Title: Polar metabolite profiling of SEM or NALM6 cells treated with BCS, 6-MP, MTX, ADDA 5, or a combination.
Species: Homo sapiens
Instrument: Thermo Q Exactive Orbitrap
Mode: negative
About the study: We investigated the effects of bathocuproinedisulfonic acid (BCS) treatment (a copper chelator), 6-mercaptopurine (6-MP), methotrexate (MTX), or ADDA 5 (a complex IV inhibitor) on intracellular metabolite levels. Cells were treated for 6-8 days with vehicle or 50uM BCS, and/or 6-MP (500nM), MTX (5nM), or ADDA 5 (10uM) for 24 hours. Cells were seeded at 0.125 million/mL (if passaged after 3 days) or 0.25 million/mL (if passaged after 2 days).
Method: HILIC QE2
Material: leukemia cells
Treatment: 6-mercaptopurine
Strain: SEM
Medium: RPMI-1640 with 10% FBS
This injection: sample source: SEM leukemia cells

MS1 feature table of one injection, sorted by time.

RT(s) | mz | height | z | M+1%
161 | 135.048 | 3.7e5 | - | -
161 | 171.140 | 2.6e5 | - | -
161 | 366.057 | 2.1e5 | 1 | 28
161 | 149.001 | 1.9e5 | - | -
161 | 185.003 | 1.6e5 | - | -
161 | 245.039 | 1.3e5 | - | -
163 | 426.955 | 2.5e5 | - | -
163 | 211.098 | 2.1e5 | - | -
164 | 91.022 | 7.0e5 | - | -
164 | 210.024 | 3.5e5 | - | -
164 | 290.061 | 2.7e5 | 1 | 32
164 | 135.041 | 1.5e5 | - | -
166 | 192.068 | 3.1e5 | - | -
166 | 139.009 | 1.7e5 | - | -
166 | 414.946 | 1.6e5 | - | -
166 | 743.545 | 1.4e5 | - | -
167 | 337.980 | 1.5e5 | - | -
167 | 365.065 | 9.4e5 | - | -
167 | 353.100 | 2.9e5 | - | -
167 | 135.068 | 1.8e5 | - | -
168 | 247.073 | 1.4e6 | - | -
168 | 552.093 | 5.4e5 | 1 | 30
168 | 423.061 | 2.1e5 | - | -
168 | 371.060 | 1.9e5 | - | -
168 | 292.040 | 1.6e5 | - | -
168 | 284.024 | 1.6e5 | - | -
170 | 126.013 | 1.2e6 | - | -
170 | 310.003 | 7.4e5 | 1 | 14
170 | 181.063 | 6.9e5 | - | -
170 | 83.014 | 5.5e5 | - | -
170 | 266.013 | 2.5e5 | 1 | 23
170 | 185.113 | 2.1e5 | - | -
170 | 143.073 | 1.9e5 | - | -
170 | 384.963 | 1.8e5 | - | -
170 | 126.906 | 1.7e5 | - | -
171 | 219.078 | 1.1e6 | - | -
171 | 261.937 | 9.0e5 | 1 | 9
171 | 413.942 | 8.2e5 | - | -
171 | 128.010 | 4.2e5 | - | -
171 | 101.061 | 4.0e5 | - | -
171 | 338.100 | 3.9e5 | - | -
171 | 248.076 | 1.8e5 | - | -
171 | 378.041 | 1.5e5 | 1 | 12
173 | 84.009 | 3.8e5 | - | -
173 | 210.042 | 1.3e5 | - | -
174 | 522.083 | 6.7e5 | 1 | 28
174 | 233.057 | 1.6e5 | - | -
176 | 144.032 | 5.0e5 | - | -
176 | 95.980 | 1.6e5 | - | -
176 | 220.081 | 1.5e5 | - | -
176 | 200.003 | 1.5e5 | - | -
177 | 170.010 | 8.1e5 | 1 | 11
179 | 149.999 | 1.1e6 | - | -
179 | 577.090 | 3.5e5 | 1 | 24
179 | 140.013 | 1.4e5 | - | -
179 | 415.938 | 1.3e5 | - | -
179 | 179.992 | 1.3e5 | - | -
180 | 446.972 | 1.1e6 | - | -
180 | 180.989 | 7.9e5 | - | -
180 | 161.991 | 7.0e5 | - | -
180 | 181.015 | 3.2e5 | - | -
180 | 178.985 | 1.4e5 | - | -
180 | 149.073 | 1.3e5 | - | -
182 | 548.062 | 4.2e5 | 1 | 24
182 | 354.053 | 2.7e5 | 1 | 9
182 | 122.004 | 2.1e5 | - | -
182 | 352.991 | 1.4e5 | - | -
183 | 100.040 | 8.9e5 | - | -
183 | 150.991 | 7.1e5 | - | -
183 | 87.009 | 6.7e5 | - | -
183 | 533.992 | 4.3e5 | - | -
183 | 190.055 | 2.0e5 | - | -
183 | 116.037 | 1.6e5 | - | -
183 | 125.026 | 1.6e5 | - | -
185 | 339.030 | 2.0e6 | - | -
185 | 353.049 | 1.2e6 | - | -
185 | 150.003 | 1.1e6 | - | -
185 | 122.008 | 5.6e5 | - | -
185 | 368.966 | 2.6e5 | - | -
185 | 447.975 | 2.1e5 | - | -
185 | 244.946 | 1.5e5 | - | -
185 | 439.046 | 1.4e5 | - | -
185 | 341.026 | 1.3e5 | - | -
186 | 265.029 | 5.2e5 | - | -
186 | 526.132 | 2.3e5 | 1 | 30
186 | 407.002 | 5.9e5 | - | -
186 | 354.029 | 3.2e5 | - | -
186 | 563.020 | 2.4e5 | 1 | 27
186 | 650.042 | 2.4e5 | - | -
186 | 197.996 | 2.2e5 | - | -
186 | 198.042 | 2.0e5 | - | -
186 | 195.004 | 1.8e5 | - | -
186 | 415.007 | 1.4e5 | 1 | 41
186 | 350.046 | 1.3e5 | - | -
187 | 295.040 | 3.2e5 | - | -
188 | 299.041 | 3.5e5 | - | -
188 | 340.033 | 2.6e5 | 1 | 7
188 | 512.062 | 2.5e5 | 1 | 25
189 | 121.031 | 1.9e6 | 1 | 7
189 | 199.983 | 1.8e6 | - | -
